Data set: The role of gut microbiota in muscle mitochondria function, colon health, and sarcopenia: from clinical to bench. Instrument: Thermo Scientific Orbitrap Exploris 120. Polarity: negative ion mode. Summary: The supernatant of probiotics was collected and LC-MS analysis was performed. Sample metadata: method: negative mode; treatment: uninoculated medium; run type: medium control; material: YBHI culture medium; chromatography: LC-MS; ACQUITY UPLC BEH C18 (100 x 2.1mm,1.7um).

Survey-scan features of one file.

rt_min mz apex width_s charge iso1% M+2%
0.26 393.1 3.2e5 3 - - -
0.26 250.1 2.6e5 7 - - -
0.26 423.2 2.0e5 4 - - -
0.26 409.2 2.0e5 4 - - -
0.26 521.2 1.7e5 2 - - -
0.26 367.1 1.5e5 7 - - -
0.27 185.0 7.3e5 6 - - -
0.27 283.1 4.7e5 3 - - -
0.27 211.1 2.8e5 5 - - -
0.27 214.0 2.6e5 4 - - -
0.27 251.0 1.8e5 7 - - -
0.28 337.0 2.6e6 3 - - -
0.28 396.2 9.5e5 3 - - -
0.28 253.0 6.1e5 5 - - -
0.28 274.0 3.8e5 7 - - -
0.28 555.4 2.7e5 4 - - -
0.28 352.2 2.5e5 6 - - -
0.29 313.1 2.8e6 5 1 25 -
0.29 337.1 1.6e6 4 - - -
0.29 194.0 1.4e6 2 1 23 -
0.29 129.0 1.0e6 6 - - -
0.29 91.0 9.0e5 3 - - -
0.29 190.1 8.1e5 6 - - -
0.29 281.0 8.1e5 3 - - -
0.29 223.1 5.8e5 3 - - -
0.29 211.1 5.7e5 2 - - -
0.29 73.0 5.4e5 9 - - -
0.29 81.0 5.2e5 3 - - -
0.29 169.0 5.2e5 5 - - -
0.29 233.2 3.8e5 2 - - -
0.29 260.0 3.3e5 3 - - -
0.29 373.0 3.3e5 3 - - -
0.29 371.1 2.0e5 3 - - -
0.29 319.2 2.0e5 3 - - -
0.31 128.1 2.4e6 3 - - -
0.31 417.3 1.7e6 3 1 29 -
0.31 389.3 1.5e6 2 - - -
0.31 237.1 9.5e5 2 - - -
0.31 204.0 7.5e5 4 - - -
0.31 213.0 7.4e5 4 - - -
0.31 209.0 7.2e5 3 - - -
0.31 177.1 6.7e5 2 - - -
0.31 202.0 4.7e5 5 - - -
0.31 305.2 3.3e5 4 - - -
0.31 447.1 1.9e5 5 - - -
0.32 258.0 2.2e6 4 - - -
0.32 155.1 2.2e6 3 - - -
0.32 473.2 1.7e6 3 - - -
0.32 263.0 1.5e6 2 - - -
0.32 249.2 1.4e6 3 - - -
0.32 85.0 1.2e6 3 - - -
0.32 207.0 8.9e5 3 - - -
0.32 125.0 8.1e5 3 - - -
0.32 118.0 3.1e5 2 - - -
0.33 276.1 2.7e6 2 1 11 -
0.33 172.0 2.6e6 3 - - -
0.33 113.0 2.0e6 3 - - -
0.33 180.1 1.8e6 3 - - -
0.33 206.1 1.7e6 3 - - -
0.33 151.0 1.7e6 3 - - -
0.33 198.1 1.4e6 2 - - -
0.33 181.1 1.1e6 3 - - -
0.33 135.0 1.1e6 3 - - -
0.33 278.1 1.1e6 3 1 28 -
0.33 214.1 9.4e5 3 - - -
0.33 248.1 8.7e5 2 - - -
0.33 244.1 8.4e5 3 - - -
0.33 193.1 8.0e5 2 - - -
0.33 163.0 7.9e5 3 - - -
0.33 333.1 7.4e5 2 - - -
0.33 131.1 7.4e5 3 - - -
0.33 208.1 5.3e5 3 - - -
0.33 296.1 5.1e5 2 - - -
0.33 271.1 4.7e5 3 - - -
0.33 238.1 4.6e5 5 - - -
0.33 96.0 2.6e5 3 - - -
0.33 246.1 2.2e5 5 - - -
0.33 176.1 2.2e5 3 - - -
0.33 403.2 1.6e5 3 - - -
0.33 570.4 1.6e5 3 - - -
0.34 527.3 3.0e6 3 - - -
0.34 166.1 2.8e6 3 - - -
0.34 318.2 2.3e6 2 1 36 -
0.34 298.2 2.0e6 3 - - -
0.34 227.2 1.9e6 3 - - -
0.34 253.2 1.8e6 3 - - -
0.34 279.2 1.8e6 3 1 21 -
0.34 149.0 1.7e6 3 - - -
0.34 290.2 1.5e6 2 - - -
0.34 225.1 1.4e6 5 - - -
0.34 262.1 1.3e6 3 - - -
0.34 299.1 1.3e6 3 - - -
0.34 234.1 1.2e6 3 - - -
0.34 156.1 1.2e6 5 - - -
0.34 178.1 1.1e6 3 - - -
0.34 174.1 1.0e6 3 - - -
0.34 197.2 8.8e5 2 - - -
0.34 140.0 8.4e5 3 - - -
0.34 269.1 6.6e5 3 - - -
0.34 292.1 6.1e5 3 - - -
0.34 356.1 5.5e5 3 - - -
0.34 332.2 5.3e5 4 - - -
0.34 236.1 5.1e5 4 - - -
0.34 227.1 5.1e5 3 - - -
0.34 107.1 4.8e5 5 - - -
0.34 337.2 4.6e5 2 - - -
0.34 175.0 4.6e5 2 - - -
0.34 400.2 4.1e5 3 - - -
0.34 336.1 4.0e5 2 - - -
0.34 269.2 3.9e5 2 - - -
0.34 317.0 3.7e5 3 - - -
0.34 252.1 3.0e5 3 - - -
0.34 327.2 2.7e5 4 - - -
0.34 209.1 2.4e5 5 - - -
0.34 404.2 2.3e5 3 - - -
0.34 368.2 2.2e5 3 - - -
0.34 221.1 2.2e5 5 - - -
0.34 410.1 2.2e5 3 - - -
0.34 350.2 2.0e5 3 - - -
0.34 353.2 1.7e5 4 - - -
0.34 364.1 1.6e5 5 - - -
0.34 306.1 1.6e5 5 - - -
0.34 372.2 1.5e5 4 - - -
0.35 195.9 2.0e6 3 - - -
0.35 354.2 7.1e5 3 1 28 -
0.35 210.0 4.5e5 5 - - -
0.36 348.1 1.1e6 3 - - -
0.36 382.2 1.9e5 3 - - -
0.37 535.3 8.4e5 3 - - -
0.37 363.1 5.9e5 3 - - -
0.37 428.2 4.9e5 4 - - -
0.37 451.3 1.9e5 5 - - -
0.37 423.1 1.8e5 3 - - -
0.37 344.1 1.6e5 3 - - -
0.38 341.1 1.2e6 4 1 16 -
0.39 145.0 2.2e6 3 - - -
0.39 137.0 1.9e6 6 - - -
0.39 347.2 4.9e5 6 - - -
0.41 114.0 2.2e6 4 - - -
0.41 315.1 1.6e6 3 - - -
0.41 80.0 2.3e5 5 - - -
0.42 313.2 1.9e6 3 - - -
0.42 264.0 1.3e6 4 - - -
0.42 206.1 1.0e6 2 - - -
0.42 184.0 4.3e5 3 - - -
0.43 232.0 2.7e6 3 - - -
0.43 279.2 1.9e6 3 - - -
0.43 124.0 1.8e6 3 - - -
0.43 379.3 1.5e6 3 1 29 -
0.43 148.0 1.3e6 3 - - -
0.43 543.4 1.1e6 2 - - -
0.43 178.1 1.0e6 3 - - -
0.43 173.1 8.2e5 4 - - -
0.43 365.3 5.2e5 2 - - -
0.43 267.2 3.0e5 5 - - -
0.43 134.0 2.6e5 3 - - -
0.43 413.2 1.7e5 3 - - -
0.44 253.2 2.7e6 3 - - -
0.44 351.2 2.1e6 2 - - -
0.44 253.1 1.8e6 5 - - -
0.44 164.1 1.7e6 5 - - -
0.44 160.0 1.7e6 3 - - -
0.44 83.0 1.6e6 3 - - -
0.44 154.0 1.4e6 3 - - -
0.44 356.1 1.3e6 5 - - -
0.44 515.4 1.3e6 2 - - -
0.44 237.1 1.1e6 4 - - -
0.44 337.2 9.4e5 3 - - -
0.44 191.1 7.1e5 3 - - -
0.44 227.1 6.6e5 4 - - -
0.44 400.2 6.3e5 3 - - -
0.44 194.0 6.3e5 11 - - -
0.44 217.1 6.1e5 5 - - -
0.44 409.1 5.5e5 3 - - -
0.44 122.1 4.9e5 3 - - -
0.44 214.0 3.9e5 2 - - -
0.45 197.0 2.7e6 3 - - -
0.45 91.1 1.8e6 3 - - -
0.45 143.1 1.8e6 4 - - -
0.45 243.1 1.6e6 3 - - -
0.45 216.1 1.3e6 4 - - -
0.45 177.0 7.9e5 4 - - -
0.45 215.1 7.6e5 4 - - -
0.45 321.1 7.1e5 3 - - -
0.45 252.1 6.3e5 4 - - -
0.45 314.2 4.7e5 5 - - -
0.45 192.1 3.2e5 3 - - -
0.46 189.0 2.0e6 5 - - -
0.46 136.0 1.7e6 3 - - -
0.46 222.1 1.7e6 3 - - -
0.46 246.1 9.3e5 7 - - -
0.46 285.1 9.3e5 5 - - -
0.46 263.0 8.8e5 3 - - -
0.46 251.1 8.6e5 4 - - -
0.46 195.0 6.8e5 3 - - -
0.46 375.2 3.4e5 5 - - -
0.46 265.1 3.0e5 4 - - -
0.46 126.0 2.9e5 4 - - -
0.46 117.0 2.8e5 4 - - -
0.47 205.1 3.2e6 3 - - -
0.47 175.0 3.1e6 3 - - -
0.47 254.1 2.8e6 3 - - -
0.47 236.1 2.6e6 3 - - -
0.47 346.2 2.0e6 2 - - -
0.47 221.1 2.0e6 3 - - -
0.47 541.2 1.6e6 5 - - -
0.47 305.2 1.3e6 3 1 33 -
0.47 161.0 1.3e6 3 - - -
0.47 315.1 1.2e6 2 - - -
0.47 165.0 1.0e6 5 - - -
0.47 211.1 9.1e5 4 - - -
0.47 363.1 9.0e5 4 - - -
0.47 224.1 9.0e5 10 - - -
0.47 297.2 9.0e5 3 - - -
0.47 239.1 8.7e5 3 - - -
0.47 296.1 8.3e5 3 - - -
0.47 268.1 7.8e5 3 - - -
0.47 138.0 7.2e5 8 - - -
0.47 336.1 6.2e5 3 - - -
0.47 411.2 5.4e5 5 - - -
0.47 245.1 4.8e5 5 - - -
0.47 324.1 4.3e5 9 - - -
0.47 100.0 4.1e5 4 - - -
0.47 119.9 2.5e5 7 - - -
0.47 119.1 2.4e5 6 - - -
0.48 341.1 1.9e6 5 - - -
0.48 257.1 1.9e6 5 - - -
0.48 127.0 1.3e6 7 - - -
0.48 271.2 6.5e5 5 - - -
0.48 389.2 3.0e5 5 - - -
0.48 300.1 3.0e5 5 - - -
0.48 382.2 2.6e5 5 - - -
0.49 123.0 8.7e5 3 - - -
0.49 405.1 6.0e5 4 - - -
0.49 327.2 3.5e5 15 - - -
0.50 430.1 2.5e6 2 1 8 -
0.50 428.1 2.1e6 3 1 20 -
0.50 608.3 1.6e6 2 1 35 -
0.50 384.1 2.8e5 3 - - -
0.50 416.1 2.1e5 3 - - -
0.50 139.0 1.8e5 4 - - -
0.52 317.1 2.4e6 5 - - -
0.52 182.8 2.0e6 3 - - -
0.52 144.0 1.5e6 3 - - -
0.52 184.8 1.2e6 3 - - -
0.52 180.8 1.1e6 3 - - -
0.52 212.1 1.1e6 5 - - -
0.52 342.1 3.3e5 6 - - -
0.53 99.0 2.9e6 5 - - -
0.53 299.2 2.2e6 7 1 18 -
0.53 147.0 1.5e6 5 - - -
0.53 249.0 1.0e6 7 - - -
0.53 304.1 8.5e5 3 - - -
0.54 208.1 1.3e6 5 - - -
0.54 366.0 5.4e5 3 - - -
0.54 386.2 2.4e5 4 - - -
0.55 313.2 3.1e6 5 1 18 -
0.55 248.1 3.0e6 4 - - -
0.55 73.0 2.5e6 3 - - -
0.55 347.2 2.4e6 5 - - -
0.55 133.1 1.2e6 4 - - -
0.55 173.1 1.1e6 5 - - -
0.55 185.1 9.0e5 4 - - -
0.55 197.1 8.4e5 3 - - -
0.55 193.1 8.0e5 5 - - -
0.55 196.1 7.6e5 5 - - -
0.55 207.1 6.4e5 7 - - -
0.55 368.1 6.2e5 3 - - -
0.55 322.1 4.5e5 3 - - -
0.55 381.1 4.0e5 3 - - -
0.55 264.1 3.8e5 3 - - -
0.55 106.0 3.0e5 5 - - -
0.55 353.2 2.7e5 7 - - -
0.55 251.1 2.7e5 12 - - -
0.55 374.1 1.5e5 3 - - -
0.56 273.1 2.8e6 12 - - -
0.56 292.1 2.6e6 3 - - -
0.56 168.1 2.1e6 6 - - -
0.56 307.1 1.7e6 3 - - -
0.56 139.1 1.4e6 4 - - -
0.56 302.1 1.1e6 9 - - -
0.56 209.1 8.5e5 5 - - -
0.56 140.1 6.9e5 3 - - -
0.56 250.1 6.2e5 4 - - -
0.56 289.0 5.7e5 3 - - -
0.56 311.2 5.6e5 7 - - -
0.56 84.0 3.4e5 11 - - -
0.56 241.1 2.9e5 4 - - -
0.56 387.2 1.4e5 5 - - -
0.57 163.0 1.7e6 5 - - -
0.57 223.0 5.7e5 4 - - -
0.57 86.0 3.7e5 5 - - -
0.57 266.0 2.8e5 5 - - -
0.58 176.1 1.7e6 3 - - -
0.58 315.1 9.1e5 3 - - -
0.58 109.0 7.5e5 7 - - -
0.58 256.2 7.0e5 4 - - -
0.58 280.1 3.3e5 5 - - -
0.59 319.2 2.2e6 6 1 18 -
0.59 189.0 2.0e6 6 - - -
0.59 138.1 1.1e6 7 - - -
0.59 357.1 9.3e5 7 - - -
0.59 407.1 3.7e5 2 - - -
0.59 361.1 2.9e5 3 - - -
0.60 188.0 2.8e6 3 - - -
0.60 174.1 1.9e6 6 - - -
0.60 120.0 7.7e5 5 - - -
0.60 92.1 4.8e5 4 - - -
0.60 458.2 1.7e5 5 - - -
0.62 232.0 2.4e6 3 - - -
0.62 467.2 1.3e6 3 1 23 -
0.62 119.0 1.1e6 3 - - -
0.62 83.0 9.2e5 4 - - -
0.62 229.1 9.1e5 5 - - -
0.62 362.2 8.0e5 3 - - -
0.62 318.1 2.3e5 4 - - -
0.62 376.2 1.8e5 7 - - -
0.63 344.1 3.1e6 9 - - -
0.63 244.1 3.1e6 5 - - -
0.63 257.1 1.7e6 3 - - -
0.63 331.1 1.7e6 6 - - -
0.63 392.2 1.4e6 3 1 17 -
0.63 343.2 1.3e6 4 - - -
0.63 248.6 3.9e5 5 - - -
0.63 339.2 2.6e5 3 - - -
0.63 377.2 1.5e5 6 - - -
0.64 275.1 1.9e6 9 - - -
0.64 358.2 1.6e6 3 1 21 22
0.64 332.1 9.1e5 3 - - -
0.64 339.1 8.9e5 3 - - -
0.64 267.1 7.6e5 5 - - -
0.64 337.1 5.4e5 3 - - -
0.64 350.2 5.3e5 3 - - -
0.64 279.1 4.9e5 9 - - -
0.64 408.1 4.1e5 3 - - -
0.64 351.2 3.0e5 3 - - -
0.64 402.2 2.9e5 5 - - -
0.64 384.1 1.5e5 3 - - -
0.64 312.1 1.5e5 6 - - -
0.65 134.0 3.1e6 3 - - -
0.65 198.0 2.6e6 6 - - -
0.65 305.2 2.1e6 5 - - -
0.65 334.2 1.4e6 3 - - -
0.65 145.1 1.2e6 9 - - -
0.65 196.1 9.4e5 7 - - -
0.65 191.0 7.9e5 5 - - -
0.65 354.1 5.8e5 3 - - -
0.65 294.1 4.3e5 4 - - -
0.65 372.2 4.1e5 5 - - -
0.65 585.3 3.7e5 3 - - -
0.65 352.2 3.7e5 4 - - -
0.65 459.2 3.6e5 3 - - -
0.65 91.0 1.8e5 9 - - -
0.66 151.0 3.2e6 5 - - -
0.66 197.1 1.4e6 3 - - -
0.66 516.2 1.3e6 3 - - -
0.66 427.2 7.0e5 4 - - -
0.66 254.1 5.4e5 3 - - -
0.66 96.0 4.0e5 5 - - -
0.66 446.2 3.8e5 3 - - -
0.66 396.2 1.7e5 3 - - -
0.66 118.0 1.7e5 4 - - -
0.67 303.1 2.3e6 5 1 18 -
0.67 125.0 1.4e6 4 - - -
0.67 308.1 1.3e6 3 - - -
0.67 439.2 1.3e6 3 - - -
0.67 246.1 1.3e6 5 - - -
0.67 160.0 1.1e6 3 - - -
0.67 301.1 1.1e6 6 - - -
0.67 209.1 7.9e5 5 - - -
0.67 208.1 7.0e5 4 - - -
0.67 368.3 5.0e5 5 - - -
0.67 266.2 4.6e5 5 - - -
0.67 211.0 4.2e5 4 - - -
0.67 406.2 4.2e5 3 - - -
0.67 398.2 2.3e5 4 - - -
0.68 71.0 3.0e6 4 - - -
0.68 133.1 2.6e6 4 - - -
0.68 97.0 2.3e6 4 - - -
0.68 147.0 2.2e6 6 - - -
0.68 271.2 2.1e6 7 - - -
0.68 329.2 2.1e6 5 1 15 -
0.68 247.0 1.9e6 5 - - -
0.68 347.2 1.8e6 4 - - -
0.68 175.1 1.4e6 7 - - -
0.68 388.2 1.1e6 4 1 16 -
0.68 136.0 8.5e5 4 - - -
0.68 483.2 8.3e5 5 - - -
0.68 149.1 7.7e5 3 - - -
0.68 239.1 7.0e5 9 - - -
0.68 223.1 6.7e5 5 - - -
0.68 424.2 6.6e5 4 - - -
0.68 349.2 5.5e5 6 - - -
0.68 450.2 4.2e5 3 - - -
0.68 387.1 4.1e5 3 - - -
0.68 451.3 4.1e5 12 - - -
0.68 252.1 3.8e5 5 - - -
0.68 366.1 3.6e5 6 - - -
0.68 398.2 3.4e5 6 - - -
0.68 376.2 3.4e5 9 - - -
